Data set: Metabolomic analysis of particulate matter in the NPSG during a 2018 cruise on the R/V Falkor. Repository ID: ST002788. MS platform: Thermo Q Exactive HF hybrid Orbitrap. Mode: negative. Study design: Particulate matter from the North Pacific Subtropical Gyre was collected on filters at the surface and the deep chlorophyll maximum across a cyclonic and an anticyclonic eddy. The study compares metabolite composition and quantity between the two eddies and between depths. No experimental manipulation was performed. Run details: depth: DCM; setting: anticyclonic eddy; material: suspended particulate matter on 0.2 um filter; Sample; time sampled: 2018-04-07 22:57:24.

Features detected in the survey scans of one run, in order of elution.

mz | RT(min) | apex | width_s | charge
131.035 | 6.24 | 4.4e5 | 6 | -
150.066 | 6.24 | 4.0e5 | 5 | -
186.078 | 6.24 | 3.7e5 | 5 | -
107.024 | 6.24 | 3.0e5 | 6 | -
99.019 | 6.24 | 2.0e5 | 16 | -
111.019 | 6.24 | 2.0e5 | 13 | -
146.071 | 6.24 | 2.0e5 | 6 | -
172.062 | 6.24 | 1.6e5 | 9 | -
285.135 | 6.24 | 1.4e5 | 23 | -
217.072 | 6.26 | 1.8e5 | 59 | -
213.073 | 6.26 | 1.0e5 | 11 | -
169.086 | 6.27 | 1.4e5 | 20 | -
125.060 | 6.29 | 1.3e5 | 33 | -
287.150 | 6.29 | 9.3e4 | 6 | -
205.108 | 6.30 | 1.0e5 | 13 | -
260.122 | 6.30 | 8.6e4 | 8 | -
61.009 | 6.32 | 2.1e5 | 82 | -
290.133 | 6.32 | 1.3e5 | 10 | -
185.118 | 6.32 | 1.2e5 | 16 | -
137.940 | 6.33 | 1.9e5 | 43 | -
172.976 | 6.33 | 1.3e5 | 19 | -
117.018 | 6.33 | 1.1e5 | 16 | -
206.075 | 6.33 | 9.5e4 | 9 | -
403.198 | 6.33 | 9.0e4 | 8 | -
61.004 | 6.35 | 3.0e5 | 14 | -
200.173 | 6.35 | 1.5e5 | 16 | -
243.160 | 6.35 | 1.1e5 | 11 | -
261.135 | 6.35 | 1.1e5 | 6 | -
269.103 | 6.35 | 9.5e4 | 7 | -
65.013 | 6.36 | 5.0e5 | 4 | -
92.024 | 6.36 | 4.7e5 | 4 | -
68.013 | 6.36 | 4.2e5 | 6 | -
122.035 | 6.36 | 2.8e5 | 4 | -
110.035 | 6.36 | 2.2e5 | 15 | -
74.024 | 6.36 | 1.4e5 | 15 | -
156.942 | 6.36 | 1.3e5 | 15 | -
105.935 | 6.36 | 1.2e5 | 21 | -
194.905 | 6.36 | 8.7e4 | 5 | -
96.969 | 6.38 | 1.3e5 | 17 | -
471.943 | 6.38 | 1.3e5 | 6 | -
560.876 | 6.39 | 2.9e5 | 10 | -
325.185 | 6.39 | 2.1e5 | 21 | -
247.082 | 6.39 | 1.2e5 | 4 | -
161.081 | 6.41 | 6.7e5 | 270 | -
257.140 | 6.41 | 1.8e5 | 17 | -
60.974 | 6.42 | 1.8e5 | 23 | -
239.140 | 6.42 | 1.4e5 | 68 | -
227.201 | 6.42 | 1.4e5 | 28 | -
166.050 | 6.42 | 1.3e5 | 67 | -
141.055 | 6.42 | 7.8e4 | 15 | -
145.086 | 6.42 | 7.2e4 | 16 | -
60.869 | 6.44 | 5.9e5 | 5 | -
154.947 | 6.44 | 2.9e5 | 69 | -
121.028 | 6.45 | 2.2e5 | 79 | -
293.124 | 6.45 | 1.1e5 | 10 | -
127.039 | 6.47 | 4.3e5 | 154 | -
261.098 | 6.47 | 1.7e5 | 68 | -
122.060 | 6.47 | 1.0e5 | 11 | -
137.035 | 6.47 | 8.0e4 | 6 | -
131.035 | 6.50 | 6.4e5 | 4 | -
105.045 | 6.50 | 5.4e5 | 6 | -
118.040 | 6.50 | 4.9e5 | 7 | -
171.067 | 6.50 | 4.6e5 | 10 | -
148.051 | 6.50 | 4.4e5 | 5 | -
133.051 | 6.50 | 3.6e5 | 5 | -
122.035 | 6.50 | 3.2e5 | 5 | -
186.078 | 6.50 | 2.6e5 | 7 | -
124.051 | 6.50 | 2.4e5 | 7 | -
93.008 | 6.50 | 2.2e5 | 7 | -
144.056 | 6.50 | 1.7e5 | 9 | -
162.066 | 6.50 | 1.6e5 | 8 | -
96.008 | 6.50 | 1.6e5 | 13 | -
138.066 | 6.50 | 1.3e5 | 12 | -
215.165 | 6.50 | 1.3e5 | 13 | -
125.035 | 6.50 | 1.0e5 | 6 | -
61.027 | 6.52 | 2.8e5 | 34 | -
203.056 | 6.53 | 1.3e5 | 38 | -
119.034 | 6.53 | 1.3e5 | 14 | -
229.072 | 6.53 | 9.9e4 | 19 | -
117.055 | 6.55 | 1.7e5 | 26 | -
78.918 | 6.56 | 1.6e5 | 22 | -
60.979 | 6.56 | 1.4e5 | 6 | -
61.010 | 6.58 | 1.8e5 | 13 | -
123.044 | 6.58 | 1.3e5 | 9 | -
247.082 | 6.58 | 1.2e5 | 16 | -
389.183 | 6.58 | 1.2e5 | 21 | -
194.905 | 6.58 | 8.8e4 | 7 | -
125.096 | 6.58 | 7.2e4 | 9 | -
114.018 | 6.59 | 1.3e5 | 17 | -
60.869 | 6.61 | 7.2e5 | 10 | -
247.119 | 6.61 | 1.8e5 | 14 | -
156.000 | 6.61 | 1.2e5 | 8 | -
60.016 | 6.64 | 1.4e5 | 6 | -
285.135 | 6.64 | 1.4e5 | 10 | -
145.086 | 6.64 | 9.2e4 | 5 | -
82.029 | 6.65 | 4.3e5 | 11 | -
92.024 | 6.65 | 3.9e5 | 11 | -
190.021 | 6.65 | 1.8e5 | 16 | -
99.019 | 6.65 | 1.6e5 | 15 | -
137.035 | 6.65 | 1.5e5 | 14 | -
63.999 | 6.65 | 1.3e5 | 8 | -
133.015 | 6.67 | 3.9e5 | 14 | -
172.023 | 6.68 | 2.0e5 | 13 | -
125.899 | 6.68 | 1.7e5 | 6 | -
257.939 | 6.68 | 1.4e5 | 13 | -
136.012 | 6.68 | 1.3e5 | 13 | -
325.184 | 6.68 | 1.1e5 | 6 | -
319.140 | 6.68 | 1.0e5 | 6 | -
205.108 | 6.68 | 1.0e5 | 6 | -
60.869 | 6.70 | 5.4e5 | 7 | -
60.947 | 6.70 | 3.7e5 | 14 | -
124.998 | 6.70 | 1.2e5 | 8 | -
127.075 | 6.70 | 1.1e5 | 26 | -
174.048 | 6.70 | 9.8e4 | 7 | -
143.070 | 6.71 | 4.0e5 | 189 | -
227.334 | 6.71 | 2.1e5 | 25 | -
172.957 | 6.73 | 6.0e5 | 123 | -
278.133 | 6.73 | 1.4e5 | 39 | -
301.166 | 6.73 | 9.8e4 | 7 | -
111.055 | 6.74 | 2.4e5 | 5 | -
138.066 | 6.74 | 1.9e5 | 6 | -
108.019 | 6.74 | 1.7e5 | 6 | -
303.145 | 6.74 | 1.4e5 | 32 | -
137.940 | 6.74 | 1.3e5 | 16 | -
87.008 | 6.76 | 6.1e5 | 104 | -
129.018 | 6.76 | 4.1e5 | 263 | -
103.039 | 6.76 | 1.8e5 | 91 | -
61.017 | 6.77 | 3.6e5 | 9 | -
111.019 | 6.77 | 1.4e5 | 37 | -
102.055 | 6.77 | 1.3e5 | 16 | -
299.150 | 6.77 | 1.2e5 | 37 | -
169.086 | 6.77 | 1.1e5 | 16 | -
168.004 | 6.79 | 2.8e5 | 46 | -
405.213 | 6.79 | 8.3e4 | 9 | -
257.140 | 6.80 | 1.4e5 | 25 | -
329.161 | 6.80 | 1.2e5 | 5 | -
63.999 | 6.82 | 1.4e5 | 6 | -
71.013 | 6.82 | 1.4e5 | 7 | -
61.001 | 6.85 | 6.7e5 | 11 | -
123.901 | 6.85 | 2.7e5 | 82 | -
105.935 | 6.87 | 1.7e5 | 14 | -
158.007 | 6.87 | 1.3e5 | 51 | -
123.044 | 6.87 | 8.9e4 | 9 | -
301.130 | 6.88 | 9.3e4 | 7 | -
108.019 | 6.90 | 1.5e5 | 7 | -
61.010 | 6.90 | 1.4e5 | 8 | -
172.062 | 6.90 | 1.0e5 | 6 | -
363.167 | 6.90 | 9.4e4 | 5 | -
215.056 | 6.90 | 7.7e4 | 11 | -
161.045 | 6.91 | 3.8e5 | 77 | -
227.201 | 6.91 | 1.3e5 | 33 | -
255.087 | 6.91 | 8.2e4 | 7 | -
120.056 | 6.93 | 4.8e5 | 10 | -
121.051 | 6.93 | 4.3e5 | 16 | -
92.024 | 6.93 | 3.9e5 | 13 | -
163.062 | 6.93 | 3.1e5 | 12 | -
122.035 | 6.93 | 2.1e5 | 10 | -
162.067 | 6.93 | 1.9e5 | 9 | -
130.040 | 6.94 | 3.6e5 | 13 | -
131.035 | 6.94 | 3.6e5 | 6 | -
123.055 | 6.94 | 3.3e5 | 9 | -
118.040 | 6.94 | 3.1e5 | 19 | -
150.066 | 6.94 | 3.0e5 | 6 | -
65.997 | 6.94 | 2.5e5 | 10 | -
138.066 | 6.94 | 2.2e5 | 6 | -
93.008 | 6.94 | 2.1e5 | 5 | -
146.071 | 6.94 | 1.2e5 | 16 | -
186.078 | 6.96 | 1.7e5 | 25 | -
277.166 | 6.96 | 1.0e5 | 21 | -
82.029 | 6.99 | 3.9e5 | 11 | -
116.071 | 7.00 | 1.3e5 | 14 | -
331.177 | 7.00 | 1.0e5 | 13 | -
166.050 | 7.02 | 1.2e5 | 17 | -
145.086 | 7.02 | 9.5e4 | 13 | -
174.048 | 7.02 | 8.1e4 | 12 | -
124.121 | 7.03 | 2.0e5 | 19 | -
169.086 | 7.03 | 1.3e5 | 6 | -
151.025 | 7.03 | 1.2e5 | 14 | -
95.979 | 7.05 | 4.8e5 | 111 | -
165.019 | 7.05 | 2.1e5 | 67 | -
247.082 | 7.05 | 1.6e5 | 17 | -
99.019 | 7.05 | 1.3e5 | 11 | -
65.013 | 7.06 | 3.9e5 | 6 | -
140.965 | 7.06 | 3.4e5 | 35 | -
110.035 | 7.06 | 3.0e5 | 14 | -
95.024 | 7.06 | 1.8e5 | 15 | -
180.957 | 7.06 | 1.3e5 | 8 | -
346.872 | 7.06 | 1.1e5 | 8 | -
61.004 | 7.08 | 1.7e5 | 10 | -
172.976 | 7.08 | 1.7e5 | 31 | -
117.018 | 7.08 | 1.5e5 | 15 | -
125.060 | 7.08 | 8.3e4 | 16 | -
215.129 | 7.09 | 1.7e5 | 14 | -
127.075 | 7.09 | 1.1e5 | 8 | -
206.952 | 7.11 | 1.3e5 | 14 | -
137.940 | 7.11 | 1.3e5 | 24 | -
199.134 | 7.11 | 1.1e5 | 7 | -
192.972 | 7.11 | 7.8e4 | 10 | -
391.198 | 7.12 | 1.3e5 | 15 | -
227.331 | 7.15 | 2.2e5 | 16 | -
